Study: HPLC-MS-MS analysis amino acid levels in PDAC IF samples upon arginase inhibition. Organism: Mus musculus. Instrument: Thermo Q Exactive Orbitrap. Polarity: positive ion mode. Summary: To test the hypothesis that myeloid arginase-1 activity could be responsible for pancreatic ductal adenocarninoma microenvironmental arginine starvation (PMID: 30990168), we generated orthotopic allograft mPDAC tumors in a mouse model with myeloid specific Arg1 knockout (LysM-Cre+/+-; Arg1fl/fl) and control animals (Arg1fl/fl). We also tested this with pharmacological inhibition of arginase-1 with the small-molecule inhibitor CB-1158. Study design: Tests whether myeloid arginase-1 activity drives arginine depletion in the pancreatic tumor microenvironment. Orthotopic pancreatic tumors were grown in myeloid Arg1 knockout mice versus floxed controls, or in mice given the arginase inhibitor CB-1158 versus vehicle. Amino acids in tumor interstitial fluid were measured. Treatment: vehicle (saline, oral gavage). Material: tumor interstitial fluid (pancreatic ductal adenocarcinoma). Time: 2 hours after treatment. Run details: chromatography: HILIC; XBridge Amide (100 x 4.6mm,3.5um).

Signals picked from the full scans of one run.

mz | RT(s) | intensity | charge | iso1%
297.1905 | 306 | 5.1e4 | - | -
358.2068 | 306 | 4.6e4 | - | -
174.1487 | 307 | 7.1e5 | 1 | 8
242.2840 | 307 | 5.1e5 | - | -
431.2394 | 307 | 5.0e5 | - | -
312.3618 | 307 | 4.2e5 | - | -
270.3153 | 307 | 4.2e5 | - | -
299.1613 | 307 | 4.0e5 | - | -
298.3465 | 307 | 3.7e5 | - | -
348.3253 | 307 | 3.3e5 | - | -
286.3100 | 307 | 3.3e5 | - | -
326.3774 | 307 | 3.0e5 | - | -
358.2425 | 307 | 2.8e5 | - | -
372.3468 | 307 | 2.7e5 | 1 | 20
318.2786 | 307 | 2.3e5 | - | -
446.2937 | 307 | 2.3e5 | - | -
400.3762 | 307 | 2.3e5 | - | -
346.3096 | 307 | 2.3e5 | - | -
467.2243 | 307 | 2.2e5 | - | -
402.2689 | 307 | 2.2e5 | - | -
320.2943 | 307 | 2.2e5 | - | -
314.3413 | 307 | 2.1e5 | - | -
450.3585 | 307 | 2.1e5 | - | -
369.3830 | 307 | 2.1e5 | - | -
490.3211 | 307 | 2.1e5 | - | -
423.1978 | 307 | 2.0e5 | - | -
368.4245 | 307 | 1.9e5 | - | -
282.2787 | 307 | 1.8e5 | - | -
379.1733 | 307 | 1.8e5 | - | -
432.1910 | 307 | 1.6e5 | - | -
313.3209 | 307 | 1.6e5 | - | -
272.2945 | 307 | 1.6e5 | - | -
101.0953 | 307 | 1.6e5 | - | -
335.1457 | 307 | 1.5e5 | - | -
335.2207 | 307 | 1.5e5 | - | -
298.2736 | 307 | 1.4e5 | - | -
193.1562 | 307 | 1.2e5 | - | -
469.1947 | 307 | 1.2e5 | - | -
299.1487 | 307 | 1.1e5 | - | -
232.1905 | 307 | 1.0e5 | - | -
91.0534 | 307 | 1.0e5 | - | -
214.1797 | 307 | 1.0e5 | - | -
416.3721 | 307 | 1.0e5 | - | -
162.0547 | 307 | 8.9e4 | - | -
184.0733 | 307 | 8.0e4 | - | -
243.1700 | 307 | 7.8e4 | - | -
372.2739 | 307 | 7.8e4 | - | -
328.3203 | 307 | 5.5e4 | - | -
106.2910 | 307 | 5.2e4 | - | -
66.1430 | 307 | 4.8e4 | - | -
337.1039 | 307 | 4.8e4 | - | -
452.3727 | 309 | 3.4e5 | - | -
285.2897 | 309 | 2.5e5 | - | -
431.1770 | 309 | 2.0e5 | - | -
244.2632 | 309 | 1.8e5 | - | -
268.2034 | 309 | 1.8e5 | - | -
399.3575 | 309 | 1.8e5 | - | -
206.9818 | 309 | 1.4e5 | - | -
191.0079 | 309 | 1.2e5 | - | -
218.1900 | 309 | 1.1e5 | - | -
446.3247 | 309 | 1.1e5 | - | -
156.1381 | 309 | 1.1e5 | - | -
403.2085 | 309 | 5.7e4 | - | -
418.2431 | 309 | 4.3e4 | - | -
62.0602 | 309 | 3.8e4 | - | -
117.0657 | 309 | 3.5e4 | - | -
467.2484 | 310 | 3.2e5 | 1 | 25
327.2008 | 310 | 2.3e5 | - | -
371.2262 | 310 | 6.7e4 | - | -
132.0654 | 310 | 3.4e4 | - | -
348.2736 | 310 | 2.9e4 | - | -
349.1825 | 311 | 6.8e5 | 1 | 16
212.1490 | 311 | 5.1e5 | - | -
371.3260 | 311 | 4.5e5 | 1 | 21
393.2088 | 311 | 3.6e5 | - | -
422.3254 | 311 | 2.7e5 | 1 | 26
437.2349 | 311 | 2.4e5 | - | -
374.3258 | 311 | 1.8e5 | - | -
481.2608 | 311 | 1.8e5 | - | -
379.2480 | 311 | 1.7e5 | 2 | 44
241.1909 | 311 | 1.7e5 | - | -
341.2274 | 311 | 1.3e5 | - | -
297.2014 | 311 | 1.2e5 | - | -
290.1271 | 311 | 1.1e5 | - | -
133.0857 | 311 | 8.1e4 | - | -
320.2061 | 311 | 5.3e4 | - | -
115.0631 | 311 | 3.4e4 | - | -
423.2741 | 313 | 2.4e5 | - | -
401.2611 | 313 | 2.4e5 | 2 | 42
69.0447 | 313 | 1.8e5 | - | -
288.2530 | 313 | 1.4e5 | - | -
445.2862 | 313 | 1.1e5 | 2 | 75
377.2324 | 313 | 8.4e4 | - | -
185.1647 | 313 | 7.4e4 | - | -
236.1661 | 313 | 5.9e4 | - | -
411.7256 | 313 | 5.5e4 | - | -
82.0417 | 313 | 4.3e4 | - | -
200.1451 | 313 | 4.3e4 | - | -
126.0773 | 313 | 4.2e4 | - | -
287.2074 | 313 | 3.5e4 | - | -
89.0708 | 313 | 3.1e4 | - | -
93.0446 | 313 | 3.1e4 | - | -
84.0636 | 314 | 6.9e5 | - | -
472.2743 | 314 | 4.8e5 | 1 | 19
440.3086 | 314 | 2.5e5 | - | -
316.2839 | 314 | 1.1e5 | - | -
340.1959 | 314 | 8.9e4 | - | -
455.7524 | 314 | 7.2e4 | - | -
386.3259 | 314 | 6.4e4 | - | -
493.2036 | 316 | 6.2e5 | 1 | 23
449.1774 | 316 | 5.0e5 | 1 | 19
473.2632 | 316 | 4.0e5 | 1 | 23
428.2480 | 316 | 3.7e5 | 1 | 19
253.1325 | 316 | 3.6e5 | - | -
432.2376 | 316 | 2.7e5 | - | -
415.2104 | 316 | 2.3e5 | - | -
467.3001 | 316 | 2.2e5 | 2 | 41
489.3136 | 316 | 1.8e5 | 2 | 52
453.1667 | 316 | 1.7e5 | - | -
477.2294 | 316 | 1.7e5 | - | -
186.2214 | 316 | 1.7e5 | - | -
399.2454 | 316 | 1.7e5 | 2 | 41
421.2587 | 316 | 1.5e5 | 2 | 44
164.0817 | 316 | 1.4e5 | - | -
209.1646 | 316 | 1.1e5 | - | -
84.0573 | 316 | 1.1e5 | - | -
434.3113 | 316 | 1.1e5 | - | -
443.2715 | 316 | 8.1e4 | - | -
477.7649 | 316 | 8.0e4 | - | -
433.7391 | 316 | 7.1e4 | - | -
431.7228 | 316 | 6.5e4 | - | -
453.7368 | 316 | 5.5e4 | - | -
409.7097 | 316 | 5.2e4 | - | -
116.8907 | 316 | 4.2e4 | - | -
464.2823 | 316 | 4.1e4 | - | -
213.9340 | 316 | 3.9e4 | - | -
79.0415 | 316 | 3.8e4 | - | -
405.1512 | 317 | 3.2e5 | 1 | 16
124.0522 | 317 | 2.4e5 | - | -
384.2220 | 317 | 2.3e5 | 1 | 20
433.2039 | 317 | 1.9e5 | 1 | 25
212.9382 | 317 | 1.8e5 | - | -
389.1774 | 317 | 1.8e5 | - | -
143.0813 | 317 | 1.8e5 | - | -
228.1725 | 317 | 1.5e5 | - | -
412.3888 | 317 | 1.2e5 | - | -
196.9642 | 317 | 1.2e5 | - | -
201.1344 | 317 | 1.0e5 | - | -
465.2840 | 317 | 6.5e4 | - | -
110.0712 | 317 | 6.0e4 | - | -
71.3058 | 317 | 5.5e4 | - | -
315.2021 | 317 | 5.0e4 | - | -
456.4154 | 317 | 4.9e4 | - | -
119.0602 | 317 | 4.8e4 | - | -
477.3301 | 317 | 4.0e4 | - | -
367.1956 | 317 | 3.6e4 | - | -
173.0782 | 319 | 5.8e5 | 1 | 5
151.0963 | 319 | 5.5e5 | 1 | 8
208.1541 | 319 | 3.0e5 | - | -
206.1385 | 319 | 1.5e5 | - | -
345.1514 | 319 | 1.3e5 | - | -
96.0555 | 319 | 7.4e4 | - | -
425.2485 | 319 | 7.2e4 | - | -
112.0616 | 319 | 7.2e4 | - | -
181.0365 | 319 | 7.2e4 | - | -
111.0664 | 319 | 6.5e4 | - | -
293.0992 | 319 | 6.2e4 | - | -
323.1692 | 319 | 5.5e4 | - | -
83.0517 | 319 | 4.4e4 | - | -
363.1409 | 319 | 4.3e4 | - | -
250.2008 | 319 | 3.4e4 | - | -
143.1177 | 319 | 3.3e4 | - | -
396.3100 | 320 | 3.6e5 | 1 | 23
168.1228 | 320 | 2.6e5 | - | -
272.1852 | 320 | 1.3e5 | - | -
207.1102 | 320 | 6.0e4 | - | -
209.2011 | 320 | 4.3e4 | - | -
186.8280 | 320 | 3.0e4 | - | -
185.1282 | 322 | 3.1e5 | - | -
394.2946 | 322 | 2.7e5 | 1 | 26
243.1813 | 322 | 1.9e5 | - | -
361.1252 | 322 | 1.5e5 | - | -
318.2994 | 322 | 1.4e5 | - | -
223.0840 | 322 | 9.6e4 | - | -
381.2224 | 322 | 8.9e4 | - | -
80.0494 | 322 | 7.5e4 | - | -
275.0888 | 322 | 5.9e4 | - | -
134.0711 | 322 | 4.3e4 | - | -
254.1594 | 322 | 4.0e4 | - | -
172.2058 | 323 | 4.3e4 | - | -
231.0627 | 323 | 3.9e4 | - | -
342.2115 | 323 | 3.7e4 | - | -
166.0973 | 323 | 3.7e4 | - | -
447.3460 | 323 | 2.9e4 | - | -
112.8956 | 324 | 5.8e5 | - | -
192.9662 | 324 | 1.8e5 | - | -
176.9922 | 324 | 1.6e5 | - | -
299.3050 | 324 | 1.1e5 | - | -
98.9186 | 324 | 8.3e4 | - | -
279.1435 | 324 | 5.8e4 | - | -
